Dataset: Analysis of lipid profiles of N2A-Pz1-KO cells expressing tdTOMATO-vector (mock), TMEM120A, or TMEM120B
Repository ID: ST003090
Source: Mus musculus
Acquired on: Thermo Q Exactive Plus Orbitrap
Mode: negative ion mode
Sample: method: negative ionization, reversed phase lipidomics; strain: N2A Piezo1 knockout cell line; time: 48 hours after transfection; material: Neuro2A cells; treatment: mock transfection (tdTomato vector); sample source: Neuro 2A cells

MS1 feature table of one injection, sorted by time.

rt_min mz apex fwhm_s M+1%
12.11 834.5880 1.5e5 9 -
12.12 285.0354 2.5e5 30 -
12.12 469.0291 1.4e5 25 -
12.13 204.0359 1.3e5 28 -
12.13 280.9786 6.0e4 24 -
12.13 644.4354 4.4e4 5 -
12.13 855.5064 1.2e5 8 77
12.13 862.5463 5.6e4 5 -
12.14 562.3878 3.3e5 17 -
12.14 600.4284 6.3e4 5 -
12.14 867.5217 4.6e4 10 -
12.15 633.4373 3.3e5 9 38
12.15 780.5420 3.0e5 8 45
12.15 734.4981 9.3e4 5 42
12.15 620.4146 7.4e4 5 -
12.15 234.9758 4.9e4 29 -
12.15 643.4891 4.8e4 3 -
12.16 793.5047 2.0e5 15 -
12.16 781.4892 8.2e4 5 -
12.16 411.3842 6.3e4 6 -
12.17 530.2763 1.3e5 18 -
12.17 433.2546 1.2e5 4 -
12.17 835.5913 9.4e4 8 -
12.17 467.2435 8.5e4 2 -
12.18 347.2873 2.1e5 5 -
12.19 977.7785 2.4e5 11 -
12.19 437.2746 2.2e5 3 -
12.19 827.5074 2.1e5 9 53
12.19 283.4130 1.8e5 4 -
12.19 277.1808 1.6e5 7 -
12.19 561.4863 1.0e5 7 -
12.20 470.2545 1.6e5 8 -
12.20 563.3910 1.2e5 13 -
12.20 343.2195 1.1e5 3 -
12.20 286.2708 2.8e5 4 -
12.20 443.0663 2.1e5 24 -
12.20 482.2542 2.1e5 8 -
12.20 428.2863 1.7e5 11 -
12.20 479.0243 1.6e5 11 -
12.20 934.2982 1.2e5 3 -
12.20 449.2767 1.1e5 3 -
12.20 835.2636 8.9e4 20 -
12.21 416.2843 3.3e5 7 -
12.21 403.3042 3.3e5 14 -
12.21 477.0272 1.9e5 27 -
12.21 216.0383 1.8e5 10 -
12.21 407.3141 1.8e5 5 -
12.21 283.2068 1.7e5 5 -
12.21 283.1331 1.4e5 3 -
12.21 432.3394 1.2e5 5 -
12.22 405.3007 3.4e5 11 -
12.22 283.2116 3.3e5 9 -
12.22 459.2921 3.1e5 3 -
12.22 425.2229 1.7e5 4 -
12.22 283.5674 1.7e5 6 -
12.22 463.2441 1.3e5 13 -
12.23 283.3149 3.2e5 10 -
12.23 909.5375 3.1e5 15 57
12.23 422.2624 9.8e4 16 -
12.24 221.0231 2.7e5 9 -
12.24 458.2956 2.3e5 7 -
12.24 441.2532 1.9e5 6 -
12.24 461.2875 1.8e5 10 -
12.24 611.2767 1.5e5 20 -
12.24 461.0146 1.4e5 9 -
12.25 347.2877 2.7e5 7 -
12.25 450.2447 2.0e5 15 -
12.26 445.3534 3.0e5 5 -
12.26 334.2830 2.8e5 10 -
12.26 693.4724 2.7e5 10 -
12.26 896.7776 2.4e5 7 -
12.26 460.2911 2.1e5 8 -
12.26 445.0632 2.0e5 14 -
12.26 284.1161 2.0e5 7 -
12.26 901.5244 1.9e5 10 -
12.26 250.9761 1.9e5 20 -
12.26 321.2798 1.8e5 10 -
12.26 204.0358 1.3e5 9 -
12.26 490.8917 1.3e5 7 -
12.26 441.0692 1.3e5 23 -
12.26 261.0415 3.2e5 9 -
12.26 394.2711 2.2e5 13 -
12.26 330.2728 2.2e5 11 -
12.27 423.2258 3.3e5 8 -
12.27 565.5201 2.2e5 10 -
12.27 806.5572 1.7e5 4 -
12.27 1059.7793 1.1e5 4 -
12.28 308.2673 1.7e5 3 -
12.28 978.7813 1.5e5 11 -
12.28 382.2447 1.5e5 13 -
12.29 570.5456 2.6e5 8 -
12.29 540.5074 1.9e5 11 -
12.29 437.2746 1.9e5 6 -
12.29 402.3077 1.8e5 12 -
12.29 234.0260 1.7e5 4 -
12.29 533.9998 1.7e5 4 -
12.30 915.6012 2.1e5 7 -
12.30 795.5205 2.0e5 16 -
12.30 391.2944 1.2e5 15 -
12.30 524.4678 1.1e5 5 -
12.31 808.5077 3.4e5 11 -
12.31 257.2397 1.7e5 8 -
12.31 220.9906 1.3e5 3 -
12.31 283.3962 1.1e5 8 -
12.31 270.2522 1.1e5 7 -
12.31 433.2545 1.1e5 11 -
12.31 407.3139 1.0e5 5 -
12.32 312.1716 2.0e5 3 -
12.32 512.2440 1.4e5 8 -
12.32 616.5369 1.3e5 8 -
12.32 347.2885 1.3e5 2 -
12.32 219.0301 1.0e5 6 -
12.32 342.2261 9.0e4 5 -
12.33 505.2285 1.2e5 6 -
12.33 386.3319 7.2e4 4 -
12.33 722.5070 1.2e5 13 -
12.33 429.3198 1.1e5 5 -
12.33 363.2515 1.1e5 12 -
12.33 387.2729 8.7e4 19 -
12.33 241.1444 7.3e4 6 -
12.34 915.5237 2.4e5 14 -
12.34 471.3688 1.6e5 7 -
12.34 634.4403 1.1e5 5 -
12.34 796.5232 9.2e4 6 -
12.34 475.0302 8.5e4 18 -
12.34 425.2758 7.8e4 3 -
12.34 429.3004 7.3e4 7 -
12.34 483.2612 6.8e4 10 -
12.34 624.4612 6.1e4 9 -
12.35 392.2861 3.0e5 11 -
12.35 470.2541 1.5e5 5 -
12.35 853.5241 1.4e5 3 -
12.35 801.4917 1.2e5 7 -
12.35 415.3110 9.0e4 7 -
12.35 369.2450 7.6e4 8 -
12.36 430.3394 2.0e5 13 -
12.36 369.3007 1.9e5 11 -
12.36 465.3068 1.8e5 42 -
12.36 473.2861 1.8e5 12 -
12.36 676.4805 9.3e4 9 -
12.36 306.0449 9.1e4 4 -
12.36 760.5228 6.7e4 5 -
12.37 615.5333 2.9e5 6 -
12.37 933.5364 1.9e5 23 69
12.37 509.2856 1.6e5 19 -
12.37 697.5375 1.1e5 7 -
12.37 406.2710 7.9e4 3 -
12.37 415.2849 7.7e4 4 -
12.38 471.2622 6.9e4 8 66
12.38 580.2890 4.6e4 15 -
12.39 359.2956 1.5e5 6 -
12.39 373.2929 1.2e5 10 -
12.39 860.5300 9.6e4 4 -
12.39 734.4882 8.4e4 6 -
12.39 738.4203 8.2e4 12 -
12.39 235.0224 7.8e4 13 -
12.39 941.5844 6.7e4 10 -
12.39 721.5045 2.6e5 11 -
12.39 754.4663 1.6e5 13 -
12.39 345.2564 1.2e5 9 -
12.39 591.2888 7.8e4 7 -
12.39 457.3318 6.8e4 5 -
12.39 453.2981 6.5e4 9 -
12.39 677.4842 5.8e4 6 -
12.39 252.0015 5.1e4 11 -
12.39 1046.8025 4.1e4 5 -
12.40 759.5205 1.6e5 13 -
12.40 355.3215 9.2e4 13 -
12.40 419.2832 6.6e4 8 -
12.40 510.2889 6.0e4 5 -
12.40 404.3077 4.8e4 3 -
12.40 619.5668 4.7e4 4 -
12.40 201.1132 4.2e4 11 -
12.41 405.2675 3.2e5 9 -
12.41 939.5230 2.8e5 7 50
12.41 720.9161 2.3e5 6 68
12.41 370.3006 1.9e5 9 25
12.41 201.0255 1.6e5 32 -
12.41 916.5270 1.4e5 10 -
12.41 597.5630 9.7e4 4 -
12.41 427.0536 9.1e4 11 -
12.41 305.2486 9.0e4 8 -
12.41 845.5376 7.6e4 10 59
12.41 770.6193 6.9e4 4 -
12.41 806.5571 6.4e4 7 -
12.41 934.2985 6.3e4 12 -
12.41 271.2280 5.4e4 4 -
12.41 280.9787 4.4e4 8 -
12.41 394.2571 4.3e4 6 -
12.42 373.3129 2.3e5 9 -
12.42 521.3540 9.9e4 11 -
12.42 935.2575 6.6e4 20 -
12.42 224.0233 6.6e4 34 -
12.42 911.5721 5.8e4 8 -
12.42 315.2538 5.4e4 25 -
12.42 612.2797 5.4e4 5 -
12.42 402.9904 4.9e4 7 -
12.43 387.0259 2.0e5 21 -
12.43 496.9724 9.2e4 15 -
12.43 769.6165 5.8e4 8 -
12.43 232.0852 5.6e4 29 -
12.43 386.2765 5.3e4 5 -
12.43 1021.5277 4.6e4 7 -
12.43 393.1715 4.5e4 11 -
12.44 495.3032 2.4e5 9 -
12.44 416.3076 1.5e5 10 -
12.44 827.5069 1.2e5 12 -
12.44 917.5301 5.9e4 6 -
12.44 833.0416 5.6e4 5 -
12.44 431.3166 5.4e4 7 -
12.44 902.5274 5.2e4 5 -
12.44 683.4174 4.3e4 3 -
12.45 827.5576 8.2e4 11 -
12.45 291.0072 5.8e4 22 -
12.45 449.0416 4.2e4 19 -
12.45 285.0354 2.3e5 25 -
12.45 234.0260 8.8e4 12 -
12.45 372.3164 7.9e4 6 -
12.45 316.2538 7.4e4 29 -
12.45 283.4168 7.4e4 17 -
12.45 265.0482 7.2e4 21 -
12.45 505.4107 6.6e4 6 -
12.45 467.0057 6.3e4 22 -
12.45 420.2944 5.6e4 10 -
12.45 793.5052 5.2e4 9 -
12.45 288.9975 4.5e4 4 -
12.45 205.0867 4.1e4 8 -
12.46 783.5032 1.5e5 10 -
12.46 780.4817 1.3e5 12 47
12.46 367.0384 1.1e5 20 -
12.46 537.4882 1.1e5 10 -
12.46 910.5677 1.0e5 8 -
12.46 206.0070 8.7e4 20 -
12.46 496.3064 8.5e4 9 -
12.46 555.2890 8.1e4 4 -
12.46 841.5257 8.0e4 18 34
12.46 497.3001 8.0e4 8 -
12.46 804.4816 7.4e4 10 -
12.46 760.5520 6.7e4 11 -
12.46 481.0212 6.0e4 17 -
12.46 845.5207 5.5e4 4 -
12.46 551.3372 4.9e4 11 -
12.46 469.0290 4.9e4 19 -
12.47 679.4932 9.9e4 8 51
12.47 523.3254 6.8e4 16 -
12.47 989.5408 6.6e4 6 87
12.48 759.5035 2.9e5 13 -
12.48 581.3634 1.1e5 13 51
12.48 758.6175 1.1e5 10 45
12.48 381.3372 9.6e4 13 -
12.48 313.1644 4.8e4 6 -
12.49 239.0337 5.3e4 19 -
12.49 911.5274 4.8e4 10 -
12.49 799.5407 4.6e4 5 -
12.50 1179.7382 2.8e5 9 67
12.50 829.5230 2.4e5 13 57
12.50 522.3220 1.9e5 15 -
12.50 505.3318 6.1e4 8 -
12.50 299.0059 5.2e4 22 -
12.50 941.4974 5.0e4 9 -
12.51 734.5543 3.4e5 11 -
12.51 815.5548 1.3e5 8 36
12.51 340.3299 1.2e5 12 -
12.51 848.5694 9.5e4 6 -
12.51 478.3181 7.2e4 26 -
12.51 785.5357 6.9e4 15 -
12.51 701.4383 6.5e4 13 -
12.51 234.9757 5.2e4 19 -
12.51 1027.5553 5.2e4 12 -
12.51 538.4916 4.8e4 8 -
12.51 1189.7884 4.2e4 3 -
12.52 1047.5423 1.7e5 9 64
12.52 270.2519 7.1e4 61 -
12.52 760.5061 6.5e4 6 -
12.52 255.1965 4.9e4 29 -
12.52 317.2502 2.5e5 57 -
12.52 507.4778 1.1e5 13 -
12.52 761.5203 4.9e4 8 -
12.52 840.5548 4.4e4 24 -
12.52 855.5042 4.4e4 6 -
12.52 470.7558 4.2e4 5 -
12.53 497.3400 1.7e5 10 41
12.53 754.5475 1.5e5 13 -
12.53 383.3166 1.1e5 12 32
12.53 735.5574 1.0e5 10 -
12.53 257.2395 7.2e4 5 -
12.53 849.5727 5.0e4 10 -
12.54 797.5360 2.3e5 18 -
12.54 228.0574 5.6e4 30 -
12.54 917.5549 4.2e4 8 -
12.54 831.5284 4.1e4 9 -
12.55 769.5047 1.2e5 9 35
12.55 793.5250 7.9e4 22 -
12.55 337.3021 5.2e4 12 -
12.55 508.4812 4.3e4 10 -
12.56 739.5405 2.6e5 9 -
12.56 611.4085 1.7e5 10 38
12.56 937.5416 1.3e5 15 -
12.56 638.4273 1.1e5 10 -
12.56 904.5553 9.0e4 16 -
12.56 720.4825 8.2e4 9 -
12.56 397.3129 8.0e4 7 -
12.56 621.4383 6.4e4 9 -
12.56 777.5482 5.6e4 11 -
12.56 318.2536 5.2e4 24 -
12.56 239.0597 4.7e4 24 -
12.56 261.0243 4.2e4 10 -
12.56 779.5292 4.1e4 15 -
12.57 847.5367 2.8e5 15 50
12.57 655.4212 1.9e5 11 46
12.57 750.5295 7.2e4 12 -
12.57 697.4694 5.5e4 9 -
12.57 760.3475 4.3e4 8 -
12.58 823.5548 2.9e5 19 -
12.58 900.5222 1.3e5 9 -
12.58 733.5032 8.2e4 7 41
12.58 760.5178 8.1e4 3 44
12.58 417.2984 7.1e4 11 -
12.58 499.3369 5.3e4 12 -
12.58 946.0158 4.9e4 15 -
12.58 961.7710 4.8e4 8 -
12.58 457.0818 4.6e4 22 -
12.58 318.9043 4.2e4 8 -
12.58 821.5360 2.8e5 24 -
12.58 664.4190 1.4e5 10 40
12.58 708.4469 9.2e4 14 44
12.58 862.5462 9.2e4 12 -
12.58 938.5448 7.2e4 10 -
12.58 636.3881 6.7e4 6 -
12.59 403.3234 1.4e5 24 -
12.59 739.4886 1.0e5 17 -
12.59 778.5261 8.8e4 20 -
12.59 743.5561 8.0e4 9 -
12.59 453.4060 8.0e4 9 -
12.59 233.0816 7.6e4 12 -
12.59 799.5342 7.5e4 11 -
12.59 257.2397 7.3e4 6 -
12.59 880.5357 5.4e4 7 -
12.59 831.4966 5.0e4 12 -
12.59 1019.5454 4.7e4 5 -
12.59 440.3234 4.6e4 9 -
12.60 722.4982 1.3e5 6 -
12.60 748.4778 1.1e5 10 -
12.60 867.5420 1.1e5 9 -
12.60 441.3198 8.6e4 11 -
12.60 959.0233 6.9e4 15 -
12.60 233.0448 4.2e4 5 -
12.61 712.4700 1.4e5 11 41
12.61 912.5559 1.2e5 17 35
12.61 960.7677 7.9e4 7 -
12.61 733.9239 6.5e4 10 75
12.62 901.5251 9.5e4 8 -
12.62 739.5231 8.7e4 11 -
12.62 933.2863 5.7e4 24 -
12.62 891.5236 4.1e4 4 -
12.63 784.6327 1.4e5 11 -
12.63 796.5729 1.4e5 10 -
12.63 935.5519 1.0e5 25 63
12.63 824.5565 9.1e4 11 -
12.63 920.5502 7.8e4 22 -
12.63 945.5146 6.8e4 12 -
12.63 727.4538 6.5e4 16 -
12.63 811.5273 6.1e4 7 -
12.63 253.1445 4.4e4 17 -
12.64 226.0576 2.3e5 19 -
12.64 798.5347 1.4e5 18 -
12.64 942.5450 8.9e4 20 -
12.64 379.2828 6.1e4 10 -
12.64 849.5446 4.2e4 13 -
12.64 871.5370 2.8e5 10 53
12.64 868.5445 6.8e4 11 -
12.64 817.5427 5.3e4 13 -
12.64 719.5060 5.1e4 6 -
12.65 397.3321 3.1e5 12 -
12.65 361.2572 1.8e5 30 -
12.65 819.5408 1.7e5 11 41
12.65 692.4883 1.4e5 11 49
12.65 925.5442 6.3e4 7 -
12.65 854.4987 6.2e4 13 -
12.65 749.4808 5.4e4 10 -
12.66 841.5723 2.4e5 8 43
12.66 646.4532 2.0e5 11 24
12.66 937.5674 9.8e4 15 60
12.66 991.5569 8.0e4 10 -
12.66 797.5760 5.4e4 12 -
12.66 233.0452 5.4e4 11 -
12.66 848.5570 4.5e4 11 -
12.66 466.3103 4.5e4 20 -
12.67 257.2397 6.8e4 4 -
12.67 745.5504 5.4e4 8 -
12.67 477.3218 4.4e4 12 -
12.68 360.2608 1.0e5 30 -
12.69 646.4065 4.9e4 9 -
12.69 640.6247 4.8e4 11 -
12.69 923.5738 4.5e4 10 -
12.70 941.5415 1.8e5 19 -
12.70 830.4970 8.1e4 7 -
12.70 398.3355 7.6e4 13 -
12.70 785.6359 6.7e4 10 -
12.71 431.3547 5.5e4 16 -
